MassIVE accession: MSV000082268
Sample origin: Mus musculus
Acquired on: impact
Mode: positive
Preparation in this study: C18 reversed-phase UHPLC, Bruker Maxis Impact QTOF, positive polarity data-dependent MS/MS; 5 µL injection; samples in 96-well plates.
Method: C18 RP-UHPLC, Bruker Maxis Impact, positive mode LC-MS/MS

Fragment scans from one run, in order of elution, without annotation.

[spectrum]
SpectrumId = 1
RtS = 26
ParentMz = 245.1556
72.082,13 / 84.081,51 / 110.070,5 / 129.102,100 / 130.105,8

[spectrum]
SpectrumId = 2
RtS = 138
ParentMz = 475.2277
70.067,11 / 150.059,19 / 183.114,11 / 199.109,92 / 200.112,10 / 201.124,26 / 227.104,100 / 228.107,12 / 229.119,10 / 249.128,12
326.173,16 / 475.225,9

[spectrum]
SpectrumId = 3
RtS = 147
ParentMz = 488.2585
70.067,11 / 86.098,12 / 104.054,44 / 130.051,24 / 147.078,82 / 181.099,15 / 183.151,100 / 184.154,12 / 201.107,42 / 203.123,9
211.146,43 / 229.102,43 / 260.163,42 / 342.188,47 / 343.191,10 / 357.216,62 / 358.221,14 / 488.259,40

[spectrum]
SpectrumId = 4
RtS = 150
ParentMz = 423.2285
84.046,11 / 86.098,69 / 101.073,11 / 131.119,100 / 136.077,49 / 152.109,14 / 165.056,22 / 182.083,59 / 197.130,9 / 208.099,36
214.157,9 / 225.126,22 / 242.152,22 / 247.110,49 / 292.132,98 / 293.117,53 / 294.120,8 / 310.143,10

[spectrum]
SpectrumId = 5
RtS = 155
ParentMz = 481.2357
86.098,35 / 110.073,12 / 120.082,10 / 129.104,21 / 136.077,98 / 137.081,9 / 148.062,24 / 173.130,8 / 193.099,100 / 194.103,13
201.125,7 / 215.141,5 / 221.095,25 / 222.097,5 / 249.163,7 / 261.148,29 / 262.151,5 / 279.138,6

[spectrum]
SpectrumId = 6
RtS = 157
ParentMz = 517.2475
70.067,17 / 129.104,17 / 145.063,29 / 157.099,43 / 159.094,24 / 167.084,24 / 185.094,37 / 188.073,82 / 205.100,78 / 206.104,13
216.101,15 / 224.106,65 / 242.116,100 / 243.119,12 / 276.138,23 / 285.161,56 / 313.155,60 / 517.247,44

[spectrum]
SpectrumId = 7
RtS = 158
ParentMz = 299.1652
70.067,5 / 103.056,17 / 112.089,7 / 120.082,100 / 121.086,8 / 157.110,7 / 166.088,4 / 185.106,4 / 228.105,4 / 245.132,4
287.155,18

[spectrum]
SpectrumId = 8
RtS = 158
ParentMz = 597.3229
120.082,9 / 245.132,3 / 276.138,7 / 277.123,7 / 286.155,3 / 287.154,25 / 288.157,4 / 294.149,5 / 304.181,12 / 322.192,4
415.215,3 / 416.202,3 / 432.242,2 / 433.226,9 / 434.230,2 / 450.252,22 / 451.255,6 / 597.323,100

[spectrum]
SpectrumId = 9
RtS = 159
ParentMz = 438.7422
70.067,14 / 84.083,53 / 110.073,11 / 120.082,39 / 129.104,58 / 130.088,15 / 147.115,36 / 213.126,15 / 217.137,31 / 226.158,13
233.099,20 / 240.138,14 / 241.121,12 / 244.169,100 / 245.131,13 / 245.172,14 / 389.191,15 / 391.238,12

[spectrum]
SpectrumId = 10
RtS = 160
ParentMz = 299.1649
70.067,5 / 103.056,17 / 112.088,7 / 120.082,100 / 121.086,8 / 157.110,6 / 228.105,4 / 287.154,16

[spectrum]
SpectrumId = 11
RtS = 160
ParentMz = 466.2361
86.098,21 / 87.057,9 / 136.077,28 / 143.120,100 / 144.122,7 / 165.057,18 / 171.115,30 / 182.083,16 / 191.084,8 / 216.069,35
217.073,5 / 233.095,6 / 237.090,30 / 250.122,9 / 262.075,36 / 279.101,20 / 286.144,10 / 296.129,11

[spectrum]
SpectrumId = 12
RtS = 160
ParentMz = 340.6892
84.082,16 / 86.098,5 / 103.056,12 / 110.073,6 / 116.072,4 / 119.051,5 / 120.082,100 / 121.085,7 / 129.104,71 / 130.107,6
136.077,23 / 157.063,4 / 209.095,4 / 226.122,11 / 244.132,5

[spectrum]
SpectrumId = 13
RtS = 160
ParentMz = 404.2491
70.067,15 / 84.083,29 / 86.098,17 / 105.068,21 / 115.088,18 / 129.104,100 / 130.087,10 / 169.136,17 / 198.126,23 / 216.101,28
216.136,32 / 226.121,30 / 257.164,25 / 258.149,36 / 275.175,14 / 288.207,18 / 337.193,13 / 372.230,39

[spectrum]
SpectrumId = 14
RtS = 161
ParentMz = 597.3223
110.073,5 / 120.082,9 / 129.104,8 / 136.077,6 / 207.126,5 / 235.121,10 / 276.137,8 / 277.123,9 / 286.165,6 / 287.154,28
288.155,6 / 304.179,12 / 403.227,7 / 417.223,8 / 433.225,9 / 450.254,20 / 451.254,6 / 597.322,100

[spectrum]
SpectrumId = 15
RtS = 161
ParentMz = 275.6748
70.067,12 / 72.082,9 / 86.099,6 / 91.056,14 / 112.089,21 / 115.088,9 / 119.051,18 / 124.088,5 / 136.077,100 / 137.080,10
143.083,8 / 180.105,13 / 185.106,28 / 197.131,12 / 233.133,5 / 239.153,65 / 240.156,8 / 256.181,8

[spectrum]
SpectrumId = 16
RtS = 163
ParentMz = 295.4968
70.067,14 / 83.062,5 / 84.046,13 / 84.083,28 / 86.098,7 / 93.046,5 / 103.056,11 / 110.073,100 / 111.076,6 / 120.082,52
129.104,60 / 166.063,6 / 176.121,33 / 181.063,11 / 209.095,8 / 226.122,16 / 235.123,5 / 263.143,7

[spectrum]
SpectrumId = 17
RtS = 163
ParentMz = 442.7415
70.068,23 / 84.046,20 / 84.082,16 / 110.073,93 / 129.104,85 / 166.063,13 / 176.121,26 / 181.063,19 / 198.090,21 / 226.085,23
226.122,24 / 235.122,15 / 244.132,14 / 251.155,15 / 263.143,100 / 264.146,17 / 337.157,12 / 354.183,19

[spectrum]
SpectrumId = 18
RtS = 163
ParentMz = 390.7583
70.067,15 / 72.083,12 / 86.098,22 / 115.088,23 / 129.104,23 / 147.115,12 / 169.136,47 / 185.168,38 / 197.131,14 / 198.127,32
226.122,58 / 240.138,11 / 257.164,38 / 258.149,55 / 275.175,26 / 337.192,21 / 372.230,100 / 373.232,18

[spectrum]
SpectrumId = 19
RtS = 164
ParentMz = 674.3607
147.078,10 / 233.132,14 / 244.133,100 / 245.135,13 / 261.127,8 / 268.169,6 / 407.199,6 / 504.252,22 / 505.256,6 / 671.360,4

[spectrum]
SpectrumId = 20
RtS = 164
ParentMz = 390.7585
70.067,22 / 72.083,17 / 86.098,32 / 115.088,30 / 129.104,29 / 147.115,16 / 169.136,54 / 185.168,41 / 197.132,17 / 198.127,37
226.122,65 / 240.138,14 / 257.164,47 / 258.149,67 / 275.176,29 / 337.192,24 / 372.230,100 / 373.233,19

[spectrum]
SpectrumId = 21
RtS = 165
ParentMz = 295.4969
70.067,20 / 83.063,8 / 84.046,18 / 84.082,42 / 86.098,14 / 103.057,13 / 110.073,100 / 111.076,6 / 115.089,7 / 120.082,62
129.104,84 / 130.107,10 / 136.077,10 / 139.090,7 / 176.122,23 / 181.064,8 / 209.094,8 / 226.120,14

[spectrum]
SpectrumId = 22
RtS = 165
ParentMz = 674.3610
147.078,10 / 233.132,15 / 244.133,100 / 245.136,12 / 261.127,9 / 268.170,6 / 275.154,4 / 407.199,5 / 504.253,19 / 505.255,6
671.361,26 / 672.364,12

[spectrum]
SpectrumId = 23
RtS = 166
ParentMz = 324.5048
70.067,5 / 86.098,6 / 103.056,8 / 110.073,100 / 111.076,5 / 120.082,64 / 121.085,6 / 129.105,9 / 162.105,9 / 166.063,12
166.089,11 / 207.127,36 / 208.129,4 / 217.111,14 / 235.122,49 / 236.125,6

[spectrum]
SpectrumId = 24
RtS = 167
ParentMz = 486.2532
86.098,20 / 110.073,50 / 120.082,20 / 129.104,40 / 132.104,20 / 136.078,40 / 155.120,20 / 182.132,68 / 183.116,100 / 197.131,35
200.142,79 / 207.127,21 / 210.127,26 / 215.142,24 / 228.137,25 / 235.122,41 / 242.153,59 / 243.138,53

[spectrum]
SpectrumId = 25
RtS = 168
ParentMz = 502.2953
84.046,12 / 86.098,25 / 101.073,18 / 102.057,15 / 129.068,16 / 132.104,25 / 147.079,9 / 197.131,39 / 215.142,48 / 240.102,24
242.154,86 / 243.138,100 / 244.141,14 / 258.112,12 / 260.165,27 / 354.172,11 / 371.199,15 / 372.185,9

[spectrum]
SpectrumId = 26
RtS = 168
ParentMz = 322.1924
70.067,11 / 84.083,12 / 86.098,9 / 103.056,13 / 110.073,40 / 112.089,13 / 114.057,11 / 120.050,15 / 120.083,100 / 121.086,15
129.104,63 / 132.049,11 / 149.076,19 / 166.089,8 / 175.121,17 / 191.089,18 / 235.123,10 / 322.193,14

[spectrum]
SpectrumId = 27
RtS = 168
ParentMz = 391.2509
70.067,26 / 84.083,26 / 86.098,38 / 110.073,75 / 120.083,46 / 129.104,100 / 130.088,23 / 136.079,28 / 147.115,31 / 169.136,34
185.168,29 / 199.111,35 / 226.158,16 / 227.106,27 / 240.137,17 / 258.148,37 / 276.159,27 / 373.215,56

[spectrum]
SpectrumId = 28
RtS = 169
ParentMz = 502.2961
84.046,17 / 86.098,33 / 101.073,21 / 102.057,18 / 129.068,18 / 132.104,27 / 147.078,11 / 197.132,41 / 212.106,8 / 215.143,54
240.102,24 / 242.154,88 / 243.138,100 / 244.141,14 / 258.113,11 / 260.165,23 / 354.172,10 / 371.199,12

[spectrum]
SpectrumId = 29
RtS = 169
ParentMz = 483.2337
84.083,15 / 86.099,15 / 104.055,19 / 110.073,13 / 127.089,100 / 129.104,99 / 136.077,8 / 150.061,8 / 175.093,61 / 201.126,10
203.088,10 / 233.099,8 / 242.190,10 / 245.080,20 / 260.110,17 / 261.095,17 / 376.123,10 / 406.220,14

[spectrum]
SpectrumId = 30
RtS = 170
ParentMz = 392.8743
70.067,15 / 84.083,22 / 110.073,100 / 120.083,19 / 129.104,94 / 136.078,22 / 155.095,10 / 217.137,15 / 226.134,10 / 226.158,30
240.133,11 / 248.155,11 / 266.166,19 / 274.157,10 / 310.181,25 / 313.192,9 / 341.188,11 / 377.200,23

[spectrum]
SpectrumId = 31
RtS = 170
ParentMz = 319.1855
84.083,19 / 86.099,10 / 103.056,15 / 110.073,18 / 120.083,100 / 121.087,10 / 129.105,51 / 130.089,6 / 136.077,6 / 147.116,8
157.065,5 / 170.062,5 / 209.094,4 / 226.124,5

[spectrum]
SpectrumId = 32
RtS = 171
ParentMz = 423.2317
119.051,5 / 132.104,6 / 136.078,100 / 137.081,9 / 147.046,7 / 181.100,23 / 197.132,8 / 202.090,5 / 242.154,17 / 243.139,10

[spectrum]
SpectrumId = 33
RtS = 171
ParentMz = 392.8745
70.067,16 / 84.083,22 / 102.057,10 / 110.073,100 / 120.083,13 / 129.105,88 / 132.104,11 / 136.078,20 / 217.137,13 / 226.159,25
241.134,27 / 258.160,13 / 266.166,17 / 269.129,11 / 286.156,24 / 310.182,25 / 371.247,24 / 377.200,22

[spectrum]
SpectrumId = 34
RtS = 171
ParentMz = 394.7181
70.067,17 / 84.047,13 / 84.083,22 / 86.099,13 / 102.057,15 / 110.073,100 / 129.105,82 / 132.104,14 / 136.078,20 / 226.159,22
241.134,36 / 258.160,18 / 266.166,16 / 269.129,15 / 286.156,32 / 310.182,23 / 371.247,30 / 377.200,20

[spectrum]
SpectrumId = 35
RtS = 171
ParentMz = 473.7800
86.098,6 / 119.051,7 / 129.104,22 / 132.104,10 / 136.078,100 / 137.081,9 / 147.047,9 / 169.136,18 / 181.101,19 / 197.132,13
203.142,7 / 239.154,9 / 240.138,12 / 268.171,9 / 292.135,8 / 399.268,8

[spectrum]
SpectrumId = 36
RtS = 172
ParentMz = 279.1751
69.071,6 / 70.067,6 / 84.047,4 / 84.083,5 / 86.098,100 / 87.102,6 / 120.083,62 / 121.088,4 / 129.105,6 / 130.052,4
166.089,15 / 183.151,5

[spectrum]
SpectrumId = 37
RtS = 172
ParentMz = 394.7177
70.067,17 / 84.046,11 / 84.083,23 / 86.098,12 / 102.057,13 / 110.073,100 / 120.083,15 / 129.104,79 / 132.104,11 / 136.078,26
226.159,21 / 241.133,29 / 258.159,15 / 266.166,15 / 286.155,26 / 310.182,19 / 371.246,21 / 377.200,18

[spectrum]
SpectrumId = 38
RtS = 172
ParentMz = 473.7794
84.046,9 / 84.083,7 / 86.098,23 / 110.073,13 / 120.083,8 / 129.104,45 / 130.052,13 / 132.104,11 / 136.078,100 / 137.081,11
147.047,8 / 147.078,9 / 169.136,22 / 181.100,19 / 197.132,16 / 239.154,11 / 240.137,12 / 268.170,7

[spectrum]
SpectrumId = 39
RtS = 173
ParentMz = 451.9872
70.067,15 / 84.047,12 / 84.083,20 / 104.055,26 / 110.073,28 / 120.083,20 / 127.089,17 / 129.104,100 / 136.078,18 / 155.086,28
173.095,12 / 175.093,22 / 226.159,51 / 231.128,30 / 266.166,20 / 310.182,25 / 314.122,15 / 407.236,21

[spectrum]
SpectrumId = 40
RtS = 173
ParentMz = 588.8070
84.083,12 / 110.073,57 / 129.104,100 / 136.078,16 / 173.131,13 / 189.090,15 / 215.142,17 / 217.136,14 / 226.159,56 / 244.133,14
245.133,16 / 266.165,24 / 270.149,24 / 288.161,12 / 310.181,15 / 395.209,19 / 407.236,24 / 588.806,26

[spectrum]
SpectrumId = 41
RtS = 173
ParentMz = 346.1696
70.067,10 / 84.083,15 / 86.098,20 / 110.073,31 / 120.083,100 / 129.105,24 / 130.068,10 / 136.084,20 / 142.125,9 / 159.094,11
166.064,23 / 166.090,18 / 181.111,26 / 187.147,46 / 192.080,26 / 209.107,37 / 233.132,11 / 253.169,18

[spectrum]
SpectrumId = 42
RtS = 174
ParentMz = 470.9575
84.083,11 / 86.099,27 / 115.089,10 / 129.104,51 / 169.136,13 / 173.131,100 / 174.135,11 / 198.127,21 / 201.127,15 / 216.102,24
216.138,23 / 226.123,36 / 257.165,17 / 258.150,29 / 275.176,16 / 337.193,16 / 372.231,72 / 373.233,15

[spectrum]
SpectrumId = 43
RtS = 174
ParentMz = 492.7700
72.083,26 / 86.098,42 / 110.073,26 / 120.083,19 / 129.105,24 / 136.078,83 / 157.100,24 / 165.058,20 / 182.085,26 / 185.095,28
185.168,71 / 213.163,21 / 227.118,100 / 244.144,37 / 269.118,22 / 357.231,35 / 366.172,55 / 456.301,28

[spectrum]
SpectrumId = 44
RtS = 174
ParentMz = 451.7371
70.068,15 / 84.046,12 / 84.083,18 / 102.057,12 / 104.055,24 / 110.073,29 / 120.083,21 / 127.089,16 / 129.104,100 / 136.078,16
155.086,24 / 173.095,12 / 175.093,18 / 226.159,44 / 231.128,27 / 266.165,17 / 310.182,19 / 407.236,15

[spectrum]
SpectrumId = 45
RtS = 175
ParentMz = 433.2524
70.067,4 / 72.083,6 / 116.073,56 / 120.083,100 / 121.086,10 / 129.104,6 / 187.111,40 / 188.113,4 / 219.153,91 / 220.156,12
230.162,4 / 247.148,36 / 248.151,6

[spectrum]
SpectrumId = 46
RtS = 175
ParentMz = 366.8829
70.067,15 / 84.083,32 / 125.073,29 / 127.089,23 / 129.104,100 / 130.068,19 / 130.088,11 / 147.115,17 / 159.095,50 / 181.101,12
208.111,10 / 244.170,34 / 256.149,55 / 257.152,9 / 272.180,19 / 284.144,52 / 354.220,14 / 355.205,24

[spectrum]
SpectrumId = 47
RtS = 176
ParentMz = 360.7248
70.067,16 / 84.083,17 / 86.098,11 / 129.104,100 / 136.078,24 / 155.121,9 / 165.057,9 / 200.142,8 / 210.164,12 / 212.143,9
229.159,8 / 230.154,38 / 254.154,12 / 256.170,23 / 270.186,9 / 279.139,18 / 311.214,14 / 329.225,32

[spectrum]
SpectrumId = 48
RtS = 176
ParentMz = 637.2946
70.068,5 / 141.105,5 / 157.100,17 / 166.089,5 / 169.100,7 / 185.095,34 / 189.091,12 / 217.086,41 / 253.123,26 / 256.134,5
288.124,15 / 312.125,6 / 332.166,6 / 350.177,100 / 351.180,20 / 385.179,4 / 421.216,15 / 637.294,5

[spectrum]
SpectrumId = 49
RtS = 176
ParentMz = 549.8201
84.083,12 / 125.073,10 / 127.089,25 / 129.104,100 / 136.078,10 / 169.100,11 / 175.094,17 / 213.127,12 / 233.133,18 / 244.170,31
256.149,30 / 272.180,9 / 284.144,51 / 285.149,12 / 354.220,11 / 355.205,20 / 397.231,19 / 525.289,12

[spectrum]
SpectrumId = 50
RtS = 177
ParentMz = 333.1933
70.067,17 / 84.046,15 / 84.083,20 / 86.098,30 / 110.073,100 / 120.083,21 / 129.104,68 / 166.064,13 / 173.131,13 / 176.121,39
181.064,14 / 198.091,15 / 209.096,10 / 226.086,12 / 226.122,19 / 235.124,9 / 244.134,9 / 263.143,30

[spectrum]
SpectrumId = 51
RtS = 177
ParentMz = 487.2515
119.051,9 / 120.083,7 / 129.105,16 / 136.078,100 / 137.081,10 / 147.046,11 / 165.057,6 / 181.100,14 / 182.085,6 / 198.127,5
226.123,12 / 239.154,6 / 240.138,8 / 292.135,13 / 293.120,7 / 390.173,11 / 404.237,6 / 407.200,12

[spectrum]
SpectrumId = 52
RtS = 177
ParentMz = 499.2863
86.099,41 / 110.073,55 / 129.105,53 / 131.120,33 / 226.123,18 / 235.123,17 / 243.139,11 / 244.134,26 / 263.144,100 / 264.147,18
339.209,12 / 354.184,12 / 382.194,16 / 400.205,16 / 434.232,12 / 466.285,19 / 467.272,12 / 494.280,19

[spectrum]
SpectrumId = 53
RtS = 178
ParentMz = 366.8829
70.067,20 / 84.083,33 / 86.099,17 / 110.073,17 / 120.083,26 / 125.073,24 / 127.089,19 / 129.104,100 / 130.068,18 / 136.079,15
147.116,16 / 159.094,45 / 170.062,14 / 244.170,26 / 256.148,40 / 272.179,13 / 284.145,34 / 354.221,13

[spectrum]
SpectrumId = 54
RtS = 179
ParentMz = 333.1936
70.068,17 / 84.046,19 / 84.083,23 / 86.098,32 / 110.073,100 / 120.083,30 / 129.104,70 / 154.099,7 / 166.064,12 / 176.122,39
181.064,13 / 198.091,16 / 209.096,10 / 223.159,7 / 226.087,10 / 226.123,19 / 235.123,7 / 263.144,27

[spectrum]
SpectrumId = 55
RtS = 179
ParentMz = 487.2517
119.051,8 / 120.083,8 / 129.105,23 / 136.078,100 / 137.081,10 / 147.047,11 / 165.058,5 / 181.100,14 / 182.085,7 / 198.128,5
226.122,12 / 239.155,7 / 240.140,8 / 292.134,12 / 293.120,6 / 390.173,12 / 404.236,6 / 407.200,11

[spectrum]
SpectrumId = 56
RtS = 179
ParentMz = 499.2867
70.067,16 / 84.083,21 / 86.099,62 / 110.073,81 / 120.082,28 / 129.105,94 / 131.120,27 / 136.078,18 / 226.122,27 / 235.125,22
244.135,28 / 263.143,100 / 264.146,16 / 354.186,15 / 400.206,19 / 466.286,20 / 467.272,15 / 494.279,19

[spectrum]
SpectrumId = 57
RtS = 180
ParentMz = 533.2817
84.082,37 / 86.099,92 / 110.073,69 / 129.104,100 / 131.120,58 / 159.094,64 / 173.131,71 / 187.147,52 / 188.074,52 / 201.127,54
205.101,43 / 215.142,39 / 225.126,33 / 242.154,53 / 251.154,49 / 284.166,36 / 292.134,44 / 302.177,30

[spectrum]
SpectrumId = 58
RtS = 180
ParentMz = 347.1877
70.068,15 / 84.083,46 / 103.056,8 / 104.056,6 / 120.083,87 / 121.086,7 / 129.105,100 / 130.108,7 / 136.078,6 / 181.137,11
213.127,6 / 226.159,11 / 240.139,28 / 241.123,6 / 258.150,11 / 293.155,6 / 301.193,18 / 310.182,15

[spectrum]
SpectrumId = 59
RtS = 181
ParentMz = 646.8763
129.105,4 / 147.079,23 / 227.107,6 / 244.134,100 / 245.136,13 / 387.231,4 / 411.194,6 / 482.233,11 / 553.309,5 / 581.303,9

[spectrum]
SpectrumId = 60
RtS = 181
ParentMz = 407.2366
70.067,19 / 84.047,13 / 84.082,46 / 86.099,43 / 110.074,43 / 120.083,100 / 121.087,13 / 129.105,96 / 132.084,11 / 136.077,39
159.095,36 / 173.130,16 / 186.127,12 / 188.073,16 / 216.127,21 / 226.158,12 / 259.133,16 / 311.199,16
